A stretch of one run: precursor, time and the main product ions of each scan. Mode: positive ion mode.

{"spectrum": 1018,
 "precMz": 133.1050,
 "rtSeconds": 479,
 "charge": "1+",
 "masses": [87.100,64.092,91.958,59.936,69.919],
 "heights": [999,771,691,626,618]}

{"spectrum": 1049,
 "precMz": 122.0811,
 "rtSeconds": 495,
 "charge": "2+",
 "masses": [56.050,69.892,104.071,88.459,57.034,78.355,84.671,62.208,78.360,133.998],
 "heights": [999,613,551,540,525,489,466,456,452,400]}

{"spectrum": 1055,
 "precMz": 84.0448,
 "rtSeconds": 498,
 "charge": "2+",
 "masses": [84.045,56.050,78.359,62.205,60.446,61.232,62.200,58.067,57.344,56.534],
 "heights": [999,886,90,78,47,45,41,40,39,37]}

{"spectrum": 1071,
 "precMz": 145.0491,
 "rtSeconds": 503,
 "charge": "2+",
 "masses": [85.029,62.930,121.966,99.044,95.013,63.254,78.356,62.205,145.049,69.893],
 "heights": [999,957,870,496,493,407,371,367,340,299]}

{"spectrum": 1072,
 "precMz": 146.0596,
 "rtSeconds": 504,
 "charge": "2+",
 "masses": [118.065,91.054,62.205,78.357,69.895,62.567,146.060,62.570,88.460,84.668],
 "heights": [999,535,411,374,338,322,320,313,312,279]}

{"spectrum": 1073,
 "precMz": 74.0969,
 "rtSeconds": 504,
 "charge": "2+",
 "masses": [74.097,62.207,84.672,88.458,78.357,61.496,62.163,60.706,57.463,59.303],
 "heights": [999,70,59,58,58,55,44,43,40,39]}

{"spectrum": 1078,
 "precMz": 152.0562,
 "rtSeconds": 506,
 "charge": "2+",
 "masses": [152.057,128.045,110.035,69.892,88.457,100.645,62.205,55.030,62.729,84.671],
 "heights": [999,81,78,47,42,34,34,31,29,28]}

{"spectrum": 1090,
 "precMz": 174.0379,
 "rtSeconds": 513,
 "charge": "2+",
 "masses": [174.038,84.669,61.495,60.449,63.810,62.207,63.671,115.542,62.980,56.401],
 "heights": [999,366,238,226,215,199,192,191,189,189]}

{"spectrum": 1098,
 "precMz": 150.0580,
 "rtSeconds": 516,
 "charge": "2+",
 "masses": [56.050,61.011,104.053,133.032,102.055,74.024,150.058,87.027,74.061,78.355],
 "heights": [999,683,545,375,177,64,62,58,54,35]}

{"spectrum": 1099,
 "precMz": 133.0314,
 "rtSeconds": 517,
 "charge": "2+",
 "masses": [61.011,87.027,133.032,58.996,53.039,85.029,85.011,72.003,77.006,74.990],
 "heights": [999,892,276,153,85,84,71,64,57,49]}

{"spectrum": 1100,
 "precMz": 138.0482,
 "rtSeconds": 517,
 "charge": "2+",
 "masses": [63.018,91.040,138.049,84.670,62.705,78.357,62.208,69.891,61.229,62.162],
 "heights": [999,762,297,226,184,181,175,170,169,165]}

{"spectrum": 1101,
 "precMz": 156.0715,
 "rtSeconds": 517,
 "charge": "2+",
 "masses": [60.057,63.018,109.063,138.048,107.066,156.072,78.356,91.040,88.458,84.672],
 "heights": [999,655,461,284,107,94,92,82,60,57]}

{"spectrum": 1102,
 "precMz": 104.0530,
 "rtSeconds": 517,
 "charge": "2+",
 "masses": [61.011,56.050,62.930,78.355,88.455,84.670,62.206],
 "heights": [999,361,129,34,25,21,20]}

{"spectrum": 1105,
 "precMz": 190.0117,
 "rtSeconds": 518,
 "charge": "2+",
 "masses": [78.356,116.071,88.459,78.361,69.894,78.327,83.791,62.296,64.235,63.811],
 "heights": [999,930,828,786,778,732,710,706,670,656]}

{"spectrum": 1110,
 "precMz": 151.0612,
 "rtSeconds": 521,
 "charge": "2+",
 "masses": [57.053,56.050,61.011,105.056,134.035,62.014,62.207,63.532,84.671,61.761],
 "heights": [999,969,715,605,538,302,280,261,249,230]}

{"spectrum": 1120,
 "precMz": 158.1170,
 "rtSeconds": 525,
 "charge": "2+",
 "masses": [158.117,58.066,88.455,62.910,60.057,65.014,91.205,133.995,84.673,100.644],
 "heights": [999,136,80,77,72,72,67,66,65,63]}

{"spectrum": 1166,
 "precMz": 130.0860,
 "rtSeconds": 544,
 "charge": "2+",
 "masses": [84.081,78.357,84.671,88.457,62.087,130.086,62.207,69.893,64.233,61.495],
 "heights": [999,102,101,84,83,83,82,80,78,74]}

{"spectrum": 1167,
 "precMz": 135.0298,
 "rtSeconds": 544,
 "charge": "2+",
 "masses": [153.040,78.357,61.362,115.540,61.895,61.099,62.707,64.093,69.866,62.568],
 "heights": [999,543,446,400,375,367,363,356,354,352]}

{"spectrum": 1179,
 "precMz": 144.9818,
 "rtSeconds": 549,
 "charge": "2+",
 "masses": [62.930,121.967,78.357,88.456,133.991,84.669,62.841,62.206,61.363,61.099],
 "heights": [999,819,281,268,237,222,210,202,200,183]}

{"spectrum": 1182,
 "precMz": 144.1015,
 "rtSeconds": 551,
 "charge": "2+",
 "masses": [144.102,58.066,84.081,78.354,60.447,62.979,133.991,88.457,64.804,59.428],
 "heights": [999,358,176,88,62,59,58,53,52,52]}

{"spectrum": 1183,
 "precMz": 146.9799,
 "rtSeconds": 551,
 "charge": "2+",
 "masses": [69.034,123.964,64.928,78.358,62.208,88.459,69.893,62.298,62.705,60.836],
 "heights": [999,792,749,622,483,400,389,365,332,326]}

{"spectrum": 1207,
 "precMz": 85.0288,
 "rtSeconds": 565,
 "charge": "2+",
 "masses": [85.029,57.034,62.209,61.099,69.891,61.894,88.455,94.399,62.569,68.386],
 "heights": [999,161,30,26,25,25,22,20,20,20]}

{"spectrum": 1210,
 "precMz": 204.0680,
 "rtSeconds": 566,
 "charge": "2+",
 "masses": [85.029,60.081,145.049,57.034,144.101],
 "heights": [999,212,142,29,29]}

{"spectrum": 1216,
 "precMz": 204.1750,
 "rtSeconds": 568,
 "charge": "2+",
 "masses": [85.029,60.081,145.049,144.102,57.034],
 "heights": [999,218,133,30,28]}

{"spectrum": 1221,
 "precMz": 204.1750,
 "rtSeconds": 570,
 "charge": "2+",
 "masses": [85.029,60.081,145.049,57.034,144.102],
 "heights": [999,220,122,30,25]}

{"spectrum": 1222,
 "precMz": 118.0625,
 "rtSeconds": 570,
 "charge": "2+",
 "masses": [58.066,59.074],
 "heights": [999,659]}

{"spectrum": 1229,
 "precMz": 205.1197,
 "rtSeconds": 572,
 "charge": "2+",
 "masses": [85.029,86.032,60.081,146.053,61.085,145.049,57.034,214.580,78.359,145.106],
 "heights": [999,789,275,161,128,79,46,31,21,20]}

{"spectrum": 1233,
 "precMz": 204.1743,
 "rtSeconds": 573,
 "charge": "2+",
 "masses": [85.029,60.081,145.049,57.034,144.102,215.949,58.066],
 "heights": [999,222,120,31,29,25,22]}

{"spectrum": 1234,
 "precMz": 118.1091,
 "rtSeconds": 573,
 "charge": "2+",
 "masses": [58.066,59.074],
 "heights": [999,696]}

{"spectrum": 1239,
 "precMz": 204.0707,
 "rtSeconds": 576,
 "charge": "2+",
 "masses": [85.029,60.081,145.049,57.034,144.102],
 "heights": [999,216,135,33,31]}

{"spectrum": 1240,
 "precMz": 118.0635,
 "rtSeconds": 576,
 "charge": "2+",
 "masses": [58.066,59.074,72.081],
 "heights": [999,663,28]}

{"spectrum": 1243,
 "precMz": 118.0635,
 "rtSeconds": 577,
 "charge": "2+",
 "masses": [58.066,59.074,72.081],
 "heights": [999,677,57]}

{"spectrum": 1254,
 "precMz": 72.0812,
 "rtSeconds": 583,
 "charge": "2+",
 "masses": [55.055,72.081,57.058,56.050,53.039],
 "heights": [999,746,423,102,48]}

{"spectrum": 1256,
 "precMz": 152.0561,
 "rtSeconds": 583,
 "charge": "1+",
 "masses": [152.056,69.892,59.935,58.927,54.977],
 "heights": [999,131,99,92,78]}

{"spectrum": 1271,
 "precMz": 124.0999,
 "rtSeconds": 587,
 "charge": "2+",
 "masses": [77.092,59.068,78.356,88.459,62.006,56.518,62.208,61.065,60.707,69.891],
 "heights": [999,427,85,81,68,57,56,54,54,52]}

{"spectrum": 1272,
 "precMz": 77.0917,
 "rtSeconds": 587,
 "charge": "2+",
 "masses": [59.068,77.092,61.065,60.057,57.053],
 "heights": [999,395,282,50,32]}

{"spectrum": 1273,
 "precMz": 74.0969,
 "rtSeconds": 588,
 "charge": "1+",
 "masses": [74.097,62.568,63.811,58.556,62.088,62.298,62.208,65.672,57.272,59.935],
 "heights": [999,97,71,68,65,63,60,59,46,45]}

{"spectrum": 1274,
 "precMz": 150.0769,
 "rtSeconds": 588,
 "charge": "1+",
 "masses": [150.077,69.893,62.089,64.093,60.967,58.928],
 "heights": [999,184,133,97,84,83]}

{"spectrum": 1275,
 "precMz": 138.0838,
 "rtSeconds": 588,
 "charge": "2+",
 "masses": [94.066,110.060,65.039,96.045,93.058,53.039,92.050,67.055,79.042,78.357],
 "heights": [999,715,213,211,125,99,94,84,70,53]}

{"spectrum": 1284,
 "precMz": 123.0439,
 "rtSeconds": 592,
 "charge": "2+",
 "masses": [95.050,123.044,105.045,53.039,67.055,78.357,133.995,84.673,77.039,51.024],
 "heights": [999,158,107,85,52,39,36,34,34,27]}

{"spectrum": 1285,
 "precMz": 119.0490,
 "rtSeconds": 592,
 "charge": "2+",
 "masses": [91.055,65.039,73.085,119.049,59.069,72.081,56.058,60.077,59.074,62.208],
 "heights": [999,297,271,229,115,98,85,70,61,61]}

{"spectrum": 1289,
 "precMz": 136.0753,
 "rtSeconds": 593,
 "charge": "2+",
 "masses": [91.055,119.049,136.075,65.039,107.049,118.065,88.460,62.297,84.671,115.536],
 "heights": [999,261,230,80,72,31,27,25,23,22]}

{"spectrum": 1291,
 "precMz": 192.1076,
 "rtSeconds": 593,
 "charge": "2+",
 "masses": [145.099,98.078,174.085,130.067,101.070,127.076,156.074,88.456,192.107,69.892],
 "heights": [999,645,556,402,262,246,153,70,65,55]}

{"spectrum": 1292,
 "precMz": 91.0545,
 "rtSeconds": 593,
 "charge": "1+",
 "masses": [91.055,65.039,59.935,62.088,69.896],
 "heights": [999,400,67,61,50]}

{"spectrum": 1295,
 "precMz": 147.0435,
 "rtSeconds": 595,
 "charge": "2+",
 "masses": [119.049,91.055,147.043,64.928,65.039,123.964,84.672,69.034,62.209,69.893],
 "heights": [999,543,295,286,256,182,167,162,144,117]}

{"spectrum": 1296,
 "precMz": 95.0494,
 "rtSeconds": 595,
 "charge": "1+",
 "masses": [95.049,53.039,64.947,85.071,82.954,57.936,58.991,54.077,67.055],
 "heights": [999,183,93,88,87,78,77,77,77]}

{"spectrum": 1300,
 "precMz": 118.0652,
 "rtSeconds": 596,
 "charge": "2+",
 "masses": [72.081,58.066,59.074,55.055,57.058,118.066,61.895,53.039,115.538,133.996],
 "heights": [999,819,531,226,33,32,24,24,23,22]}

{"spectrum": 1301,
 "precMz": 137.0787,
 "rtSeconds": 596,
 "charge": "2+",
 "masses": [92.058,78.358,137.079,62.841,120.053,61.099,62.210,88.460,91.055,84.675],
 "heights": [999,352,332,327,294,267,235,218,216,201]}

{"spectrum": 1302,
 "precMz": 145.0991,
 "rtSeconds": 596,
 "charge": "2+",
 "masses": [98.078,62.930,121.966,145.099,127.076,78.357,84.674,69.867,57.584,62.210],
 "heights": [999,538,403,281,195,175,158,151,149,148]}

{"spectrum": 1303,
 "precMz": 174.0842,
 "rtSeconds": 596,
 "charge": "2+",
 "masses": [130.068,101.070,127.076,156.074,88.459,98.078,62.978,100.646,67.924,61.895],
 "heights": [999,618,349,226,134,127,109,102,101,94]}

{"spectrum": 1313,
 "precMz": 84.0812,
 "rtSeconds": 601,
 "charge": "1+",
 "masses": [84.081,56.050,55.055,69.893,56.897],
 "heights": [999,401,45,33,18]}

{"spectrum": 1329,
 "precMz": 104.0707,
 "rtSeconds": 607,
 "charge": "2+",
 "masses": [58.066,104.071,62.930],
 "heights": [999,56,25]}

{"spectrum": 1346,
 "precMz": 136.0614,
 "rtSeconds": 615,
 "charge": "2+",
 "masses": [136.062,91.055,62.569,83.370,100.648,62.206,69.896,119.035,115.540,82.748],
 "heights": [999,509,241,170,165,153,146,145,142,137]}

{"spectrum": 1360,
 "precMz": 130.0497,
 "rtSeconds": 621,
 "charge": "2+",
 "masses": [84.081,84.045,56.050,78.358,69.894,60.448,88.458,64.804,62.979,63.115],
 "heights": [999,458,145,55,55,47,47,37,35,35]}

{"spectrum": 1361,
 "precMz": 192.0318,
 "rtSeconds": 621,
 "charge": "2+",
 "masses": [146.027,58.996,100.022,88.040,61.628,60.838,78.358,88.459,86.990,145.099],
 "heights": [999,697,354,318,165,136,125,118,113,111]}

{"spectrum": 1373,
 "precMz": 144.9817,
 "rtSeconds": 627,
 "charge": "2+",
 "masses": [121.966,62.930,69.329,62.209,157.260,78.360,63.672,78.355,69.891,60.708],
 "heights": [999,933,183,175,151,149,148,135,133,125]}

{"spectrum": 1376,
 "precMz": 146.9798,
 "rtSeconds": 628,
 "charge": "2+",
 "masses": [64.928,123.965,69.034,78.356,62.209,61.496,88.459,157.259,133.993,62.978],
 "heights": [999,971,661,434,428,362,345,335,313,309]}

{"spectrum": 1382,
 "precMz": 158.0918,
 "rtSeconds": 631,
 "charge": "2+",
 "masses": [88.040,158.092,70.066,60.045,70.029,99.008,112.087,116.034,74.024,62.208],
 "heights": [999,537,314,248,199,154,139,126,113,107]}

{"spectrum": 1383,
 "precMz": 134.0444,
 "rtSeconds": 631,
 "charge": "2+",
 "masses": [74.024,88.040,84.673,60.707,78.359,56.752,88.459,63.393,100.646,62.728],
 "heights": [999,511,86,82,78,76,72,67,60,60]}

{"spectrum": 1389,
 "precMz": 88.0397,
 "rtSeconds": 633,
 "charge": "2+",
 "masses": [88.040,78.355,69.891,70.066,61.099,84.674,63.856,64.091,80.916,100.646],
 "heights": [999,102,95,89,87,84,72,67,65,63]}

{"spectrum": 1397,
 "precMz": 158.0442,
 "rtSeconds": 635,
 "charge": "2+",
 "masses": [88.040,60.045,99.008,70.029,116.035,78.356,74.024,70.066,62.209,98.024],
 "heights": [999,250,172,122,88,62,55,53,52,45]}

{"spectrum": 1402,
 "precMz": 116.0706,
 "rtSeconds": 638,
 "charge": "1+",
 "masses": [70.066,116.071],
 "heights": [999,76]}

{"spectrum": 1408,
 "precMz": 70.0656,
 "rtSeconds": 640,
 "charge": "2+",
 "masses": [70.066,68.050],
 "heights": [999,24]}

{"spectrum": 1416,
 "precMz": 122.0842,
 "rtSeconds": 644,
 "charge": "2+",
 "masses": [75.076,122.084],
 "heights": [999,102]}

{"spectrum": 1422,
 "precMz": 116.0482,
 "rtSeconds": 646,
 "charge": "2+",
 "masses": [70.066],
 "heights": [999]}

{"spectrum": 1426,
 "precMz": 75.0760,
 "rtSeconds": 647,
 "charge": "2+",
 "masses": [75.076,73.061,60.968,69.895],
 "heights": [999,20,5,5]}

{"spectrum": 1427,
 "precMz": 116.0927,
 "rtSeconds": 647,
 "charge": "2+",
 "masses": [70.066],
 "heights": [999]}

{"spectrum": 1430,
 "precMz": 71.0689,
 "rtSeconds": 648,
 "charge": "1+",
 "masses": [71.069,69.053,62.210,59.052,56.987],
 "heights": [999,21,12,7,6]}

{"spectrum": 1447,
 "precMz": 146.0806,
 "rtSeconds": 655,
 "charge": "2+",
 "masses": [100.076,146.081,78.357,62.569,62.208,88.458,100.646,86.602,65.091,88.858],
 "heights": [999,319,171,149,142,137,125,122,114,113]}

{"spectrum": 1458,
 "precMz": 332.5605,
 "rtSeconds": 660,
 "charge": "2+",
 "masses": [123.055,136.062,57.825,62.210,84.672,69.894,353.836,100.644,60.966,78.355],
 "heights": [999,612,383,302,299,279,274,268,262,256]}

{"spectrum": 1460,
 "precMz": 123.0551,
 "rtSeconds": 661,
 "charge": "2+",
 "masses": [123.055,80.050,96.045,78.356,133.995,88.457,100.645,106.029,62.208,137.635],
 "heights": [999,597,192,94,85,81,81,72,70,66]}

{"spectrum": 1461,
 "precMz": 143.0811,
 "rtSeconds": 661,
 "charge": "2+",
 "masses": [97.076,143.081,68.050,56.050,61.230,62.208,78.357,62.705,157.257,133.993],
 "heights": [999,830,565,214,150,144,130,122,121,113]}

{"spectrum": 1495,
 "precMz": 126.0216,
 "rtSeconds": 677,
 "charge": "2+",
 "masses": [126.022,108.012,78.356,62.705,84.673,69.893,63.393,66.560,60.448,61.230],
 "heights": [999,632,53,46,43,39,37,37,34,33]}

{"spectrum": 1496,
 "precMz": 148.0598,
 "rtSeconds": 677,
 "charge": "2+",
 "masses": [84.045,102.055,56.050,130.049,78.358,61.627,88.459,69.893,64.517,84.677],
 "heights": [999,198,125,99,45,38,36,35,32,31]}

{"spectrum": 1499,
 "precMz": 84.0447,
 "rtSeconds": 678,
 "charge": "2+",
 "masses": [84.045,56.050],
 "heights": [999,818]}

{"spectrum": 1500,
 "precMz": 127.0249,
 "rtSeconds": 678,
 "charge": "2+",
 "masses": [127.026,109.016,61.495,78.357,100.646,133.997,90.489,84.677,62.210,56.518],
 "heights": [999,450,159,155,112,110,109,101,101,98]}

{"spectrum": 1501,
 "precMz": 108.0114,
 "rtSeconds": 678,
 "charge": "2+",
 "masses": [78.359,59.302,88.461,63.394,69.894,62.210,84.672,61.893,78.328,84.677],
 "heights": [999,777,774,753,719,648,646,639,531,522]}

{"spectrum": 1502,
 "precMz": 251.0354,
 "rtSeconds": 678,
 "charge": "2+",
 "masses": [126.022,215.384,108.012,84.674,78.357,62.842,69.892,62.208,60.447,62.212],
 "heights": [999,76,66,37,36,29,26,25,25,23]}

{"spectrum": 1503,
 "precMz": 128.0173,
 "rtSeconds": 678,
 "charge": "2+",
 "masses": [128.017,110.007,62.209,78.357,84.672,88.459,61.231,67.312,69.892,102.443],
 "heights": [999,763,97,92,72,65,62,62,61,60]}

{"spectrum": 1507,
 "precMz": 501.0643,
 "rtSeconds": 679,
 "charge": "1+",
 "masses": [126.022,251.036,376.050,108.012,302.978,59.936,133.995,60.966,60.063,340.898],
 "heights": [999,559,209,124,108,62,58,55,49,49]}

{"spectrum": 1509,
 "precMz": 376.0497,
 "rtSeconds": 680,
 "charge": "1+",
 "masses": [217.120,126.022,69.893,133.997,61.962,62.090,145.829],
 "heights": [999,835,631,618,550,465,373]}

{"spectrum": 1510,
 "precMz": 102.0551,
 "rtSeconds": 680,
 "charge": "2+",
 "masses": [84.045,56.050,85.029,78.358,84.676,64.660,72.443,62.211,60.706,102.055],
 "heights": [999,852,31,31,22,21,21,21,20,20]}

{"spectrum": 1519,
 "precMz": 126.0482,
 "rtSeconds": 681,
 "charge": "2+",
 "masses": [108.012,78.358,60.447,88.457,100.648,62.210,108.995,62.091,61.626,84.676],
 "heights": [999,91,81,79,75,73,70,63,57,54]}

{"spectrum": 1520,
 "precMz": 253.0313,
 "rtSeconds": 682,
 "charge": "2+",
 "masses": [213.225,128.017,126.022,78.362,60.838,84.673,133.995,61.761,69.896,63.532],
 "heights": [999,787,719,416,382,305,304,297,286,276]}

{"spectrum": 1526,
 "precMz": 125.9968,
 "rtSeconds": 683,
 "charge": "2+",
 "masses": [108.012,100.647,69.894,62.210,78.357,84.674,62.570,108.996,133.997,60.708],
 "heights": [999,66,65,62,57,57,55,55,55,53]}

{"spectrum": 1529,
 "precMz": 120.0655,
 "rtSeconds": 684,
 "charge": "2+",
 "masses": [74.061,56.050,102.055,62.209,88.457,78.358,84.673,96.996,63.392,67.462],
 "heights": [999,921,185,162,127,122,122,112,101,91]}

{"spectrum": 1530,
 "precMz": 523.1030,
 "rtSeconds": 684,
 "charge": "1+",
 "masses": [148.060,273.074,84.045,215.242,462.145,133.995,64.091,353.843,215.221,60.966],
 "heights": [999,603,506,429,206,173,170,161,156,138]}

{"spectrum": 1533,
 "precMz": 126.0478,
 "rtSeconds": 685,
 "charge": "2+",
 "masses": [108.012,78.358,133.998,69.894,62.208,58.309,71.722,63.116,88.458,89.323],
 "heights": [999,113,100,87,84,70,62,62,59,58]}

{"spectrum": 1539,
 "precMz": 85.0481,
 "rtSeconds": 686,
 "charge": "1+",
 "masses": [85.048,57.054,56.050,57.047,69.891,58.990],
 "heights": [999,577,159,116,92,78]}

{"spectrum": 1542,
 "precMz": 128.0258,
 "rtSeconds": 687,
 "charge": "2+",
 "masses": [110.008,62.210,84.674,88.460,63.253,61.893,69.894,60.969,62.296,115.540],
 "heights": [999,151,151,118,104,102,100,98,90,89]}

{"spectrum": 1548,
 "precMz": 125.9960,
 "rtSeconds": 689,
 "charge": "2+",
 "masses": [108.012,61.627,69.891,60.838,78.354,133.994,62.090,62.208,58.310,61.229],
 "heights": [999,102,88,81,76,68,57,55,53,53]}

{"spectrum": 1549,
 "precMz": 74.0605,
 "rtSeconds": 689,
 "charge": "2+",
 "masses": [56.050,74.061,57.034,61.231,62.210,78.360,84.675,88.460,61.099,69.895],
 "heights": [999,522,227,55,49,49,46,41,35,33]}

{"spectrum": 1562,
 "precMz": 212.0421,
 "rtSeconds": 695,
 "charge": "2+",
 "masses": [90.055,212.043,114.066,123.979,122.995,216.948,195.016,194.032,84.676,62.706],
 "heights": [999,592,532,180,147,144,138,117,87,80]}

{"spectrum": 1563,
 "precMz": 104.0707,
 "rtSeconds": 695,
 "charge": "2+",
 "masses": [62.930,84.676,57.034,78.356,78.361,62.211,58.066,61.494,69.893,62.089],
 "heights": [999,552,516,485,436,434,429,424,407,405]}

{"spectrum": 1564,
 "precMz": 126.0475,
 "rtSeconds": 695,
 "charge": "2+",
 "masses": [108.012,62.211,78.359,61.494,100.648,62.163,88.461,69.895,83.373,61.626],
 "heights": [999,83,73,72,71,70,70,66,64,60]}

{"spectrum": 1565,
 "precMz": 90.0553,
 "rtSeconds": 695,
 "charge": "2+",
 "masses": [90.056,88.459,69.893,78.358,84.677,62.162,61.760,62.211,100.647,62.089],
 "heights": [999,924,888,813,788,772,743,722,700,695]}

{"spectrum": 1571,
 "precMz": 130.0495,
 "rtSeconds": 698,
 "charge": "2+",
 "masses": [84.045,56.050,130.050,84.674,78.359,62.211,84.679,78.328,59.178,69.893],
 "heights": [999,86,58,41,39,34,30,26,25,25]}

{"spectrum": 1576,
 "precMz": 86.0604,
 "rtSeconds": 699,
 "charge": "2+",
 "masses": [68.050,86.060,58.066,78.357,64.804,62.212,88.458,60.448,61.760,63.255],
 "heights": [999,422,376,29,27,25,24,23,22,22]}

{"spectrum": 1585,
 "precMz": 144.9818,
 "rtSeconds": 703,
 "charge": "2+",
 "masses": [121.966,62.930,78.357,62.569,84.674,63.392,115.537,62.211,88.457,63.116],
 "heights": [999,976,279,220,211,183,179,179,177,171]}

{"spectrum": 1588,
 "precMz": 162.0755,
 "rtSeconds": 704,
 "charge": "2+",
 "masses": [60.081,103.039,85.029,102.092,58.066,59.074,57.034,84.675,78.355,60.448],
 "heights": [999,666,303,272,100,68,67,48,44,43]}

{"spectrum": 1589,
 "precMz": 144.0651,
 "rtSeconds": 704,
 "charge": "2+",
 "masses": [98.060,55.019,70.066,144.065,69.894,100.647,78.360,62.980,66.409,69.869],
 "heights": [999,490,179,167,158,155,124,123,117,117]}

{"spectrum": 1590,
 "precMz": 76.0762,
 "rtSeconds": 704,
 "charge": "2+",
 "masses": [58.066,59.074,76.076,84.677],
 "heights": [999,601,199,21]}

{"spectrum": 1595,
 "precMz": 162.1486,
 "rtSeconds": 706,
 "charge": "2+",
 "masses": [60.081,103.039,85.029,102.092,58.066,57.034,59.074,84.678,62.706,78.356],
 "heights": [999,643,312,248,133,98,50,45,45,41]}

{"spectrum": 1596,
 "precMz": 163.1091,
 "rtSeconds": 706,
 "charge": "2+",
 "masses": [60.081,61.085,104.043,103.039,86.032,103.095,85.029,58.066,57.034,102.092],
 "heights": [999,660,589,504,401,332,281,136,129,123]}

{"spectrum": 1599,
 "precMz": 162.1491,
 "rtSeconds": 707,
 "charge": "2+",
 "masses": [60.081,103.039,85.029,102.092,58.066,57.034,59.074,62.213,69.892,84.676],
 "heights": [999,622,292,258,128,118,77,45,41,40]}

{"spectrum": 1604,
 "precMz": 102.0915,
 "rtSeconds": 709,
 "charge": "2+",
 "masses": [58.066,102.092,59.074,56.050,84.045,78.356,62.706,60.837,61.627,58.310],
 "heights": [999,925,675,223,111,74,54,53,53,45]}

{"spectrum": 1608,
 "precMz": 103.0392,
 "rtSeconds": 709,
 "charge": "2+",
 "masses": [85.029,103.040,57.034,63.254,100.645,63.811,84.674,88.459,78.359,78.354],
 "heights": [999,554,508,211,193,173,172,166,164,155]}

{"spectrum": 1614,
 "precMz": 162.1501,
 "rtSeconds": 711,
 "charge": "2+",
 "masses": [60.081,103.039,102.091,85.029,58.066,57.034,59.074,78.355,84.675,62.211],
 "heights": [999,688,307,301,118,99,91,51,49,46]}

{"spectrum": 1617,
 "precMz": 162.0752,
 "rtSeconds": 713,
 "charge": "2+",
 "masses": [60.081,103.039,85.029,102.092,57.034,60.447,62.210,78.360,58.066,64.804],
 "heights": [999,741,259,230,84,70,70,68,65,55]}

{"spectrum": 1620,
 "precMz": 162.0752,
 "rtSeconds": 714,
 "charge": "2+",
 "masses": [60.081,103.039,85.029,102.092,58.066,57.034,59.074,62.164,62.211,78.357],
 "heights": [999,677,416,275,135,130,58,44,39,36]}

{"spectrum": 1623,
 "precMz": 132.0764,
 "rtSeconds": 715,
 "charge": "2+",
 "masses": [90.055,132.077,86.061,87.056,68.050,114.066],
 "heights": [999,431,57,51,33,24]}

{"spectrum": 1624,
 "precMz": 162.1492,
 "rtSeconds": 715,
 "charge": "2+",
 "masses": [60.081,103.039,85.029,102.092,58.066,57.034,62.568,84.675,62.210,60.577],
 "heights": [999,686,343,271,94,69,63,56,46,46]}

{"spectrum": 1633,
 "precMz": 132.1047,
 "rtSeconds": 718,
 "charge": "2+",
 "masses": [90.055,87.056,61.230,62.706,88.461,63.811,84.674],
 "heights": [999,47,26,23,22,20,20]}

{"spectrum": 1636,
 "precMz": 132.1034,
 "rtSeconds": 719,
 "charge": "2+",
 "masses": [90.055,87.056,84.674,88.458,63.255,78.359],
 "heights": [999,50,22,21,21,21]}

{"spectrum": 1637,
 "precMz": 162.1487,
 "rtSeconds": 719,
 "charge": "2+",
 "masses": [60.081,103.039,85.029,102.092,57.034,58.066,78.357,69.892,59.074,62.297],
 "heights": [999,628,356,258,106,77,73,73,69,64]}

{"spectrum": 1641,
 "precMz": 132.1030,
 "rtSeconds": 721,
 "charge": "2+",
 "masses": [90.055,87.056,78.357,63.254,84.675,61.895,61.627,114.066,88.456],
 "heights": [999,53,37,27,24,23,22,22,21]}

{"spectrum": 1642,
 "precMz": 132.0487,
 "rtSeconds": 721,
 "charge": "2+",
 "masses": [90.055,87.056,84.675,61.362],
 "heights": [999,55,23,21]}

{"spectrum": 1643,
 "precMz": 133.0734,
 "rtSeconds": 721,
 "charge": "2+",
 "masses": [91.059,90.055,88.059,115.070,87.056,116.054],
 "heights": [999,582,56,38,26,25]}

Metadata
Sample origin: Mus musculus
Mass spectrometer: Thermo Q Exactive Orbitrap
Treatment: L-serine
Material: retina
Dose: 0.6 ug/g body weight
Strain: C57BL/6J
Health: oxygen-induced retinopathy
Time: postnatal day 17
Dataset: Exogenous L-serine supply protects against retinopathy of prematurity in a murine model
Repository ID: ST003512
